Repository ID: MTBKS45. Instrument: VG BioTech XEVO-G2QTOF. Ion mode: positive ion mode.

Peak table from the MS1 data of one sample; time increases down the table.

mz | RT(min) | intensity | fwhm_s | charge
99.513 | 8.40 | 3.5e2 | 1 | -
143.960 | 8.41 | 3.4e2 | 1 | -
186.985 | 8.41 | 3.5e2 | 1 | -
113.967 | 8.41 | 3.4e2 | 1 | -
307.229 | 8.41 | 7.2e2 | 2 | -
469.281 | 8.41 | 8.1e2 | 4 | -
111.119 | 8.41 | 4.1e2 | 2 | -
239.214 | 8.41 | 3.9e2 | 1 | -
156.991 | 8.42 | 3.7e2 | 4 | -
154.991 | 8.42 | 3.7e2 | 3 | -
215.181 | 8.43 | 8.7e2 | 5 | -
272.108 | 8.43 | 4.1e2 | 1 | -
509.277 | 8.43 | 4.0e2 | 2 | 1
251.206 | 8.43 | 3.8e2 | 2 | -
326.242 | 8.43 | 6.3e2 | 5 | -
129.128 | 8.44 | 8.3e2 | 1 | -
115.965 | 8.44 | 4.0e2 | 1 | -
154.993 | 8.44 | 3.6e2 | 1 | -
182.962 | 8.44 | 3.5e2 | 2 | -
141.982 | 8.45 | 4.0e2 | 1 | -
307.228 | 8.45 | 6.2e2 | 3 | -
469.272 | 8.45 | 3.8e2 | 1 | -
415.216 | 8.46 | 3.8e2 | 1 | -
110.520 | 8.46 | 4.4e2 | 1 | -
469.277 | 8.47 | 5.9e2 | 2 | -
241.886 | 8.47 | 3.6e2 | 2 | -
141.956 | 8.49 | 4.3e2 | 1 | -
154.992 | 8.50 | 4.0e2 | 1 | -
112.520 | 8.51 | 5.6e2 | 2 | -
182.986 | 8.51 | 5.6e2 | 3 | -
89.504 | 8.52 | 4.9e2 | 1 | -
128.952 | 8.52 | 3.8e2 | 4 | -
284.911 | 8.52 | 3.7e2 | 1 | -
154.994 | 8.52 | 3.6e2 | 1 | -
158.004 | 8.52 | 3.4e2 | 3 | -
140.997 | 8.53 | 4.7e2 | 1 | -
128.952 | 8.53 | 4.5e2 | 3 | -
90.499 | 8.54 | 4.2e2 | 1 | -
130.969 | 8.54 | 3.8e2 | 1 | -
91.504 | 8.54 | 5.6e2 | 0 | -
140.993 | 8.54 | 3.8e2 | 1 | -
156.992 | 8.54 | 4.0e2 | 0 | -
241.885 | 8.55 | 3.4e2 | 2 | -
154.991 | 8.55 | 3.5e2 | 1 | -
186.983 | 8.56 | 6.4e2 | 4 | -
102.129 | 8.56 | 3.7e2 | 1 | -
284.912 | 8.56 | 4.5e2 | 2 | -
110.522 | 8.57 | 4.0e2 | 1 | -
354.269 | 8.58 | 4.2e2 | 1 | -
137.989 | 8.59 | 3.9e2 | 1 | -
366.151 | 8.59 | 3.4e2 | 1 | -
659.375 | 8.59 | 3.6e2 | 2 | -
367.654 | 8.60 | 5.9e2 | 3 | -
169.978 | 8.60 | 5.2e2 | 1 | -
140.998 | 8.60 | 3.4e2 | 1 | -
91.503 | 8.60 | 5.1e2 | 2 | -
368.152 | 8.61 | 5.7e2 | 3 | 2
186.982 | 8.61 | 4.8e2 | 4 | -
659.364 | 8.61 | 3.6e2 | 3 | -
497.311 | 8.61 | 5.5e2 | 4 | -
307.226 | 8.61 | 3.6e2 | 1 | 1
365.324 | 8.61 | 6.1e2 | 1 | -
113.019 | 8.61 | 5.0e2 | 1 | -
182.963 | 8.61 | 3.6e2 | 1 | -
335.259 | 8.62 | 7.1e2 | 3 | -
130.965 | 8.62 | 3.9e2 | 1 | -
128.949 | 8.63 | 3.4e2 | 2 | -
102.129 | 8.63 | 3.4e2 | 1 | -
110.523 | 8.63 | 4.0e2 | 1 | -
171.150 | 8.63 | 3.4e2 | 1 | -
158.003 | 8.63 | 3.4e2 | 2 | -
89.508 | 8.63 | 5.3e2 | 1 | -
368.148 | 8.64 | 5.8e2 | 2 | -
354.270 | 8.64 | 5.4e2 | 1 | -
91.505 | 8.64 | 4.9e2 | 0 | -
365.329 | 8.64 | 4.3e2 | 1 | -
128.951 | 8.64 | 3.9e2 | 1 | -
354.273 | 8.64 | 5.1e2 | 3 | -
140.994 | 8.65 | 4.5e2 | 1 | -
366.148 | 8.65 | 3.4e2 | 2 | -
111.119 | 8.65 | 5.6e2 | 2 | -
326.237 | 8.65 | 3.9e2 | 1 | -
169.977 | 8.65 | 3.7e2 | 1 | -
111.117 | 8.65 | 6.4e2 | 4 | -
215.180 | 8.66 | 4.5e2 | 5 | -
89.507 | 8.66 | 6.5e2 | 3 | -
99.512 | 8.66 | 4.3e2 | 1 | -
223.989 | 8.67 | 3.6e2 | 4 | -
141.984 | 8.68 | 4.5e2 | 3 | -
141.961 | 8.68 | 4.3e2 | 1 | -
110.522 | 8.68 | 3.6e2 | 2 | -
156.990 | 8.69 | 4.7e2 | 0 | -
109.522 | 8.69 | 3.7e2 | 2 | -
91.503 | 8.69 | 6.2e2 | 1 | -
477.281 | 8.70 | 4.6e2 | 3 | -
182.986 | 8.71 | 5.4e2 | 3 | -
284.911 | 8.71 | 3.7e2 | 2 | -
114.016 | 8.71 | 3.8e2 | 0 | -
335.258 | 8.71 | 6.6e2 | 2 | -
140.993 | 8.72 | 3.5e2 | 1 | -
335.261 | 8.72 | 5.4e2 | 2 | -
184.073 | 8.73 | 3.5e2 | 1 | -
182.984 | 8.73 | 4.9e2 | 2 | 1
89.504 | 8.73 | 6.7e2 | 0 | -
287.626 | 8.73 | 4.5e2 | 1 | -
452.237 | 8.74 | 3.7e2 | 1 | -
223.988 | 8.74 | 3.4e2 | 1 | -
520.331 | 8.74 | 4.4e2 | 2 | -
286.628 | 8.74 | 4.6e2 | 1 | -
335.256 | 8.75 | 3.4e2 | 1 | 1
130.967 | 8.75 | 5.1e2 | 5 | -
284.912 | 8.75 | 3.4e2 | 2 | -
131.533 | 8.76 | 4.0e2 | 2 | -
99.514 | 8.76 | 3.5e2 | 1 | -
130.969 | 8.76 | 5.1e2 | 1 | -
171.150 | 8.76 | 3.6e2 | 2 | -
492.273 | 8.76 | 5.0e2 | 2 | -
182.986 | 8.77 | 5.1e2 | 4 | -
91.501 | 8.77 | 4.4e2 | 3 | -
169.979 | 8.77 | 3.6e2 | 3 | -
186.981 | 8.78 | 5.9e2 | 7 | -
140.996 | 8.78 | 4.8e2 | 2 | -
476.272 | 8.78 | 4.4e2 | 1 | -
91.504 | 8.78 | 5.8e2 | 2 | -
141.984 | 8.78 | 4.6e2 | 7 | -
128.952 | 8.79 | 3.9e2 | 3 | -
102.128 | 8.80 | 4.2e2 | 3 | -
99.513 | 8.81 | 4.3e2 | 1 | -
130.967 | 8.81 | 6.1e2 | 6 | -
519.335 | 8.82 | 4.0e2 | 2 | -
286.123 | 8.82 | 4.3e2 | 2 | -
367.648 | 8.83 | 4.1e2 | 2 | -
158.003 | 8.83 | 3.5e2 | 3 | -
335.263 | 8.83 | 4.6e2 | 3 | -
368.149 | 8.85 | 7.0e2 | 4 | 2
141.982 | 8.85 | 4.0e2 | 2 | -
243.210 | 8.85 | 3.7e2 | 4 | -
169.978 | 8.86 | 3.7e2 | 5 | -
368.153 | 8.87 | 4.2e2 | 2 | -
91.505 | 8.87 | 5.9e2 | 3 | -
468.310 | 8.88 | 5.6e2 | 2 | -
367.151 | 8.89 | 5.7e2 | 2 | -
335.258 | 8.89 | 3.8e2 | 1 | -
468.318 | 8.89 | 3.5e2 | 1 | 1
182.987 | 8.90 | 5.2e2 | 1 | -
478.286 | 8.90 | 3.6e2 | 2 | -
128.951 | 8.90 | 3.4e2 | 1 | -
171.150 | 8.90 | 3.7e2 | 6 | -
354.275 | 8.90 | 3.6e2 | 1 | -
186.984 | 8.90 | 4.6e2 | 2 | -
90.501 | 8.90 | 5.0e2 | 1 | -
113.964 | 8.90 | 3.5e2 | 2 | -
432.218 | 8.91 | 4.1e2 | 0 | -
518.278 | 8.91 | 5.4e2 | 1 | -
468.311 | 8.91 | 3.8e2 | 1 | -
412.207 | 8.92 | 4.5e2 | 1 | -
458.272 | 8.92 | 3.8e2 | 1 | -
140.995 | 8.92 | 4.5e2 | 1 | -
286.125 | 8.92 | 4.1e2 | 1 | -
128.953 | 8.93 | 3.7e2 | 1 | -
546.279 | 8.93 | 5.3e2 | 0 | -
288.128 | 8.93 | 4.2e2 | 2 | -
141.981 | 8.93 | 3.8e2 | 1 | -
288.629 | 8.94 | 4.7e2 | 2 | -
547.284 | 8.94 | 3.9e2 | 1 | -
546.286 | 8.94 | 8.1e2 | 2 | 2
259.593 | 8.94 | 3.6e2 | 1 | -
493.277 | 8.94 | 5.5e2 | 3 | -
141.958 | 8.94 | 3.4e2 | 1 | -
186.981 | 8.95 | 7.6e2 | 2 | -
519.276 | 8.95 | 5.7e2 | 2 | -
288.625 | 8.95 | 6.3e2 | 4 | -
102.129 | 8.95 | 4.2e2 | 1 | -
288.620 | 8.95 | 5.1e2 | 1 | -
412.216 | 8.96 | 7.4e2 | 1 | -
240.100 | 8.96 | 7.3e2 | 4 | -
184.074 | 8.96 | 5.8e2 | 4 | -
91.506 | 8.96 | 4.7e2 | 2 | -
286.123 | 8.96 | 5.0e2 | 3 | -
287.127 | 8.96 | 5.3e2 | 1 | -
240.103 | 8.97 | 6.1e2 | 2 | -
278.639 | 8.97 | 6.8e2 | 3 | -
141.986 | 8.97 | 4.7e2 | 1 | -
519.283 | 8.98 | 5.3e2 | 1 | -
546.280 | 8.98 | 4.7e2 | 1 | -
184.076 | 8.98 | 4.3e2 | 2 | -
546.287 | 8.99 | 4.7e2 | 1 | -
90.502 | 9.00 | 4.8e2 | 1 | -
171.149 | 9.00 | 4.0e2 | 2 | -
99.512 | 9.00 | 4.8e2 | 1 | -
518.277 | 9.00 | 7.0e2 | 1 | -
182.984 | 9.01 | 4.2e2 | 1 | -
141.959 | 9.01 | 5.5e2 | 4 | -
91.504 | 9.02 | 4.6e2 | 1 | -
169.982 | 9.02 | 3.4e2 | 1 | -
143.960 | 9.02 | 4.5e2 | 1 | -
140.995 | 9.03 | 4.8e2 | 1 | -
154.994 | 9.03 | 3.6e2 | 1 | -
131.534 | 9.03 | 3.5e2 | 1 | -
476.276 | 9.03 | 3.4e2 | 1 | -
